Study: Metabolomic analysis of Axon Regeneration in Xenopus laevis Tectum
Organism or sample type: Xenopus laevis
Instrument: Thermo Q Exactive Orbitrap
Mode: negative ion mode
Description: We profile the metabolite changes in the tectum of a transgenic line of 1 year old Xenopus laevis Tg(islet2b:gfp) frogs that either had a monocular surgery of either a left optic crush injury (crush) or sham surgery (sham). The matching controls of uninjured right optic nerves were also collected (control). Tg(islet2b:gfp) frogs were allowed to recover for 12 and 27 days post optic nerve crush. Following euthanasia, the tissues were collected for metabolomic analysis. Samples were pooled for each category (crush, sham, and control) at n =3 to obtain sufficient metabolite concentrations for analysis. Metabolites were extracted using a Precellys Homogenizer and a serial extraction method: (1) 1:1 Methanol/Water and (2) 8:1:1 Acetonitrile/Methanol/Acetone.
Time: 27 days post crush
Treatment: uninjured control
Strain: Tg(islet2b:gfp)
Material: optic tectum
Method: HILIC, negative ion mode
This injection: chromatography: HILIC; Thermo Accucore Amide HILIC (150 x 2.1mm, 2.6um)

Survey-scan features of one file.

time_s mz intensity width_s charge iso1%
785 128.9585 1.5e4 4 - -
785 186.1031 1.1e4 7 - -
785 135.9700 9.8e3 7 - -
785 187.8604 7.6e3 7 - -
787 164.8359 3.7e4 4 - -
789 421.2272 7.3e3 6 - -
789 258.8192 7.2e3 20 - -
789 134.8936 6.6e3 7 - -
790 132.8669 7.1e4 7 - -
790 164.8354 6.4e4 4 - -
790 218.0933 6.1e4 4 1 14
790 193.8151 6.0e4 4 - -
790 84.9499 5.4e4 4 - -
790 205.8393 4.8e4 4 - -
790 219.8551 4.7e4 4 - -
790 134.8639 4.5e4 3 - -
790 259.8164 4.3e4 4 - -
790 207.8364 4.3e4 5 - -
790 82.9707 4.3e4 4 - -
790 235.0836 4.3e4 5 1 9
790 441.6816 3.3e4 4 - -
790 134.8647 3.1e4 3 - -
790 180.9725 3.0e4 4 - -
790 439.6846 2.8e4 4 - -
790 128.9586 2.6e4 4 - -
790 161.8415 2.0e4 4 - -
790 381.1605 2.0e4 4 1 17
790 164.8387 2.0e4 4 - -
790 159.8444 2.0e4 4 - -
790 136.8621 2.0e4 8 - -
790 443.6786 1.9e4 4 - -
790 119.0339 1.7e4 4 - -
790 92.9268 1.6e4 4 - -
790 127.0003 1.6e4 4 - -
790 209.8335 1.5e4 4 - -
790 223.8493 1.5e4 6 - -
790 248.9606 1.5e4 5 - -
790 286.0813 1.3e4 10 - -
790 94.9239 1.2e4 5 - -
790 437.6878 1.2e4 8 - -
790 140.9118 1.1e4 4 - -
790 200.1189 1.0e4 4 - -
790 148.0065 1.0e4 5 - -
790 203.7987 9.5e3 6 - -
790 188.8970 9.0e3 12 - -
790 214.1347 8.7e3 8 1 17
790 166.8342 8.6e3 4 - -
790 182.0220 7.8e3 4 - -
790 194.9883 7.7e3 4 - -
790 413.6502 7.7e3 5 - -
790 163.8386 7.5e3 7 - -
790 119.9459 7.5e3 4 - -
790 174.9555 7.3e3 5 - -
790 167.9310 7.2e3 5 - -
790 190.8941 7.2e3 7 - -
790 129.9748 7.1e3 8 - -
790 445.6757 6.9e3 9 - -
790 142.9089 6.8e3 6 - -
790 116.9274 6.7e3 4 - -
790 107.9927 6.5e3 7 - -
790 236.0960 6.3e3 6 - -
790 116.0028 6.2e3 4 - -
790 228.9940 6.2e3 8 - -
790 173.0844 6.1e3 6 - -
790 166.9148 5.7e3 8 - -
790 250.1118 5.7e3 5 - -
790 330.9640 5.6e3 15 - -
790 262.9764 5.6e3 5 - -
790 411.6532 5.5e3 9 - -
790 166.8359 5.3e3 6 - -
790 146.9651 5.3e3 6 - -
790 170.9436 5.3e3 7 - -
790 222.0802 5.3e3 4 - -
790 113.9879 5.1e3 5 - -
790 316.9482 4.7e3 18 - -
790 280.0703 4.6e3 6 - -
790 217.8598 4.5e3 8 - -
790 182.9881 4.5e3 8 - -
790 298.0967 4.3e3 7 - -
790 155.8733 4.3e3 16 - -
790 196.9466 4.0e3 9 - -
790 264.9347 4.0e3 5 - -
790 197.0380 3.7e3 6 - -
790 278.0732 3.7e3 7 - -
790 409.6562 3.5e3 6 - -
790 167.8360 3.3e3 8 - -
791 253.8270 8.2e3 7 - -
793 164.8358 4.6e4 6 - -
793 162.8416 1.5e4 4 - -
796 105.0182 4.9e4 4 - -
796 84.9499 2.5e4 5 - -
796 92.0058 8.6e3 5 - -
798 162.8383 2.1e4 3 - -
798 134.8639 1.6e4 4 - -
798 134.8937 1.4e4 13 - -
802 221.8522 2.9e4 3 - -
802 180.9725 1.7e4 4 - -
802 162.8416 1.6e4 3 - -
802 196.8109 1.4e4 6 - -
802 223.8493 1.2e4 8 - -
802 158.8456 5.9e3 6 - -
802 256.9944 3.4e3 9 - -
803 82.9707 3.2e4 3 - -
803 84.9499 2.9e4 3 - -
803 164.8365 9.4e3 7 - -
803 102.9556 7.1e3 5 - -
803 107.9927 6.6e3 4 - -
803 411.6532 5.5e3 4 - -
803 415.6474 4.9e3 12 - -
803 174.9554 3.5e3 6 - -
805 132.8669 5.7e4 7 - -
805 173.0907 4.6e4 6 - -
805 193.8151 4.0e4 6 - -
805 218.0933 3.9e4 6 - -
805 207.8364 3.6e4 6 - -
805 219.8551 3.5e4 6 - -
805 205.8393 3.4e4 6 - -
805 259.8165 3.1e4 6 - -
805 164.8354 2.8e4 4 - -
805 441.6817 2.1e4 8 - -
805 439.6847 2.0e4 12 - -
805 209.0677 1.9e4 6 - -
805 164.8388 1.7e4 4 - -
805 161.8415 1.7e4 6 - -
805 159.8444 1.6e4 6 - -
805 128.9586 1.4e4 5 - -
805 443.6788 1.1e4 10 - -
805 140.9119 1.0e4 5 - -
805 256.8221 7.1e3 7 - -
805 136.8610 6.8e3 6 - -
805 253.8270 6.5e3 9 - -
805 163.8385 6.4e3 14 - -
805 129.9748 6.2e3 6 - -
805 158.8459 5.1e3 4 - -
805 316.9481 4.6e3 18 - -
805 155.8733 4.0e3 28 - -
805 279.8669 3.4e3 7 - -
806 84.9500 4.9e4 4 - -
806 82.9707 4.0e4 4 - -
806 92.0058 2.6e4 5 - -
806 92.9268 1.6e4 5 - -
806 119.0339 1.3e4 7 - -
806 93.0067 1.0e4 4 - -
810 132.8669 6.0e4 3 - -
810 162.8416 1.8e4 4 - -
810 94.9893 1.1e4 12 - -
810 214.1347 1.1e4 14 - -
810 200.1189 1.1e4 14 - -
810 107.9927 9.8e3 6 - -
810 219.0966 8.4e3 14 - -
810 211.0648 7.2e3 14 - -
810 153.8677 6.1e3 14 - -
810 250.1117 5.8e3 14 - -
810 70.9448 5.7e3 16 - -
810 173.0844 5.6e3 7 - -
810 168.9119 5.1e3 5 - -
810 278.0732 5.1e3 21 - -
810 382.1637 4.6e3 25 - -
810 155.8648 4.4e3 14 - -
810 108.9008 3.4e3 25 - -
812 180.9725 1.6e4 6 - -
813 132.8668 6.5e4 6 - -
813 84.9499 6.0e4 8 - -
813 82.9707 4.6e4 3 - -
813 221.8522 3.6e4 12 - -
813 92.0058 2.7e4 10 - -
813 128.9586 2.1e4 5 - -
813 92.9268 1.8e4 8 - -
813 136.8621 1.8e4 13 - -
813 119.0339 1.5e4 6 - -
813 102.9557 1.3e4 12 - -
813 209.8335 1.1e4 19 - -
813 223.8492 1.1e4 13 - -
813 127.0003 1.1e4 10 - -
813 94.9239 1.1e4 13 - -
813 421.2271 9.7e3 6 1 22
813 182.0220 9.4e3 7 - -
813 248.9605 8.7e3 14 - -
813 194.9882 4.5e3 14 - -
813 262.9763 4.1e3 19 - -
816 160.8412 6.9e4 7 - -
816 162.8383 6.9e4 9 - -
816 193.8151 6.3e4 5 - -
816 218.0932 6.0e4 13 - -
816 235.0836 5.0e4 13 1 11
816 219.8551 4.1e4 10 - -
816 205.8393 4.1e4 10 - -
816 134.8640 3.9e4 10 - -
816 207.8364 3.8e4 10 - -
816 259.8164 3.3e4 4 - -
816 381.1604 2.4e4 6 - -
816 162.8416 2.2e4 4 1 8
816 161.8414 2.0e4 4 - -
816 159.8443 1.9e4 4 - -
816 441.6815 1.8e4 6 - -
816 128.9585 1.6e4 4 - -
816 148.0065 1.5e4 14 - -
816 116.0028 1.2e4 7 - -
816 144.9225 1.1e4 6 - -
816 443.6786 1.0e4 8 - -
816 116.9274 1.0e4 6 - -
816 203.7987 9.4e3 12 - -
816 167.9310 9.4e3 6 - -
816 119.9459 9.2e3 14 - -
816 142.9089 8.9e3 13 - -
816 117.9999 8.4e3 9 - -
816 166.8358 8.3e3 6 - -
816 280.0703 7.9e3 27 - -
816 123.9010 7.4e3 13 - -
816 166.8342 6.8e3 18 - -
816 383.1575 6.7e3 15 1 31
816 179.8413 6.3e3 8 - -
816 236.0959 6.3e3 8 - -
816 104.9527 6.1e3 6 - -
816 256.8220 5.7e3 8 - -
816 258.8191 5.6e3 21 - -
816 146.9650 5.3e3 14 - -
816 199.0350 5.0e3 19 - -
816 411.6532 4.7e3 6 - -
816 115.9196 4.7e3 7 - -
816 471.7097 4.4e3 4 - -
816 150.8858 4.0e3 7 - -
816 254.9973 4.0e3 9 - -
816 230.0072 3.8e3 7 - -
816 72.9418 3.7e3 9 - -
816 169.8732 3.6e3 13 - -
816 231.0708 3.4e3 9 - -
816 125.8992 3.4e3 5 - -
816 164.9265 3.4e3 6 - -
816 156.0559 3.3e3 21 - -
817 180.9724 1.7e4 6 - -
817 413.6502 5.2e3 6 - -
818 84.9499 5.5e4 3 - -
818 132.8668 3.4e4 4 - -
818 162.8382 3.0e4 3 - -
818 158.9902 1.0e4 22 - -
818 140.9118 9.7e3 3 - -
818 107.9926 9.0e3 4 - -
818 211.9730 3.5e3 15 - -
819 134.8936 3.1e4 6 - -
819 136.8907 9.1e3 6 - -
819 166.9148 8.4e3 6 - -
819 169.8328 5.0e3 14 - -
825 255.8222 7.0e4 5 - -
825 257.8193 6.4e4 6 - -
825 132.8668 6.3e4 5 - -
825 193.8151 5.2e4 7 - -
825 162.8382 4.9e4 5 - -
825 218.0932 4.6e4 7 1 11
825 84.9499 4.3e4 4 - -
825 219.8550 4.0e4 4 - -
825 221.8521 4.0e4 4 - -
825 205.8393 3.7e4 4 - -
825 207.8364 3.5e4 4 - -
825 258.0467 2.5e4 7 1 16
825 92.0058 2.4e4 4 - -
825 259.8164 2.3e4 6 - -
825 128.9586 2.3e4 4 - -
825 119.0339 2.3e4 4 - -
825 162.8416 1.9e4 6 - -
825 161.8414 1.9e4 4 - -
825 136.8621 1.8e4 4 - -
825 159.8443 1.6e4 6 - -
825 102.9556 1.6e4 5 - -
825 381.1604 1.6e4 7 - -
825 92.9268 1.5e4 4 - -
825 188.8970 1.5e4 8 - -
825 164.8359 1.4e4 4 - -
825 140.9118 1.4e4 7 - -
825 421.2270 1.4e4 4 - -
825 127.0002 1.3e4 4 - -
825 209.8334 1.2e4 4 - -
825 223.8493 1.2e4 5 - -
825 248.9605 1.1e4 4 - -
825 94.9239 1.1e4 5 - -
825 144.9225 1.0e4 7 - -
825 186.1030 1.0e4 4 - -
825 148.0065 9.8e3 8 - -
825 116.0028 9.4e3 5 - -
825 200.1189 9.1e3 5 - -
825 119.9459 9.0e3 7 - -
825 441.6815 8.5e3 5 - -
825 94.9893 8.5e3 5 - -
825 129.9748 8.0e3 4 - -
825 214.1346 8.0e3 7 - -
825 443.6785 7.8e3 4 - -
825 93.0067 7.7e3 10 - -
825 182.0220 7.6e3 7 - -
825 136.8609 7.3e3 4 - -
825 166.8343 6.9e3 9 - -
825 194.9882 6.9e3 5 - -
825 116.9274 6.7e3 7 - -
825 316.9481 6.7e3 5 - -
825 228.9939 6.4e3 5 - -
825 123.9010 5.9e3 7 - -
825 173.0844 5.8e3 6 - -
825 197.0380 5.7e3 16 - -
825 153.8677 5.5e3 6 - -
825 177.8441 5.5e3 7 - -
825 222.0802 5.5e3 7 - -
825 383.1575 5.3e3 7 - -
825 236.0959 5.0e3 9 - -
825 179.8412 4.9e3 6 - -
825 170.9435 4.6e3 4 - -
825 262.9763 4.5e3 4 - -
825 196.9465 4.4e3 6 - -
825 256.9943 3.9e3 5 - -
825 264.9347 3.8e3 8 - -
825 150.8857 3.7e3 5 - -
825 238.9316 3.7e3 7 - -
825 184.0190 3.4e3 6 - -
827 160.8412 2.8e4 5 - -
827 134.8936 2.0e4 6 - -
829 105.0181 6.6e4 4 - -
829 92.0058 2.1e4 4 - -
829 134.8639 1.6e4 4 - -
829 92.9268 1.3e4 4 - -
829 107.9927 6.8e3 4 - -
835 92.0058 1.4e4 4 - -
835 163.8384 5.8e3 8 - -
836 218.0933 6.7e4 6 1 14
836 132.8669 6.5e4 3 - -
836 193.8151 6.0e4 6 - -
836 160.8412 4.0e4 6 - -
836 219.8551 3.8e4 5 - -
836 205.8393 3.5e4 6 - -
836 162.8382 3.4e4 5 - -
836 207.8364 3.4e4 6 - -
836 221.8522 3.1e4 3 - -
836 128.9586 2.9e4 4 - -
836 92.9268 2.7e4 4 - -
836 381.1605 2.5e4 6 - -
836 259.8164 2.5e4 6 - -
836 180.9725 2.4e4 6 - -
836 164.8387 2.2e4 6 - -
836 162.8417 2.1e4 5 - -
836 161.8414 1.8e4 6 - -
836 159.8443 1.8e4 6 - -
836 93.0067 1.8e4 4 - -
836 102.9557 1.8e4 4 - -
836 119.0339 1.7e4 5 - -
836 140.9118 1.6e4 6 - -
836 116.0028 1.6e4 5 - -
836 94.9239 1.5e4 4 - -
836 248.9606 1.5e4 6 - -
836 421.2272 1.3e4 6 - -
836 203.7987 1.3e4 6 - -
836 107.9927 1.3e4 4 - -
836 223.8493 1.2e4 7 - -
836 164.8353 1.2e4 6 - -
836 94.9893 1.1e4 4 - -
836 119.9459 1.1e4 6 - -
836 117.9999 1.1e4 5 - -
836 167.9310 1.0e4 6 - -
836 209.8334 9.9e3 6 - -
836 280.0703 9.1e3 5 - -
836 439.6846 8.2e3 7 - -
836 164.8371 7.5e3 6 - -
836 383.1575 7.5e3 8 - -
836 236.0959 7.3e3 6 - -
836 167.8359 7.0e3 5 - -
836 222.0801 6.8e3 6 - -
836 278.0733 6.8e3 5 - -
836 70.9448 6.7e3 5 - -
836 72.9418 6.1e3 5 - -
836 199.0350 6.1e3 6 - -
836 197.0380 6.0e3 5 - -
836 443.6787 5.8e3 6 - -
836 88.0028 5.7e3 3 - -
836 236.0870 5.7e3 6 - -
836 177.8442 5.7e3 6 - -
836 162.9021 5.4e3 5 - -
836 104.9527 5.2e3 7 - -
836 211.9731 4.9e3 6 - -
836 113.9878 4.9e3 6 - -
836 437.6874 4.6e3 6 - -
836 262.9763 4.6e3 6 - -
836 166.8340 4.5e3 4 - -
836 146.9650 4.4e3 4 - -
836 196.9466 4.3e3 6 - -
836 254.9973 4.3e3 5 - -
836 163.9879 4.1e3 5 - -
836 330.9639 3.9e3 6 - -
836 264.9347 3.9e3 5 - -
836 130.9558 3.9e3 5 - -
836 145.9489 3.9e3 4 - -
836 150.8858 3.8e3 5 - -
836 213.9701 3.8e3 6 - -
836 126.9349 3.8e3 6 - -
836 184.0190 3.5e3 5 - -
836 150.9407 3.4e3 7 - -
838 134.8639 5.9e4 5 - -
838 134.8650 3.9e4 4 - -
838 136.8621 2.8e4 6 - -
838 188.8970 2.2e4 9 - -
838 148.0065 1.9e4 6 - -
838 144.9226 1.9e4 6 - -
838 116.9275 1.7e4 6 - -
838 136.8907 1.6e4 4 - -
838 182.0220 1.6e4 6 - -
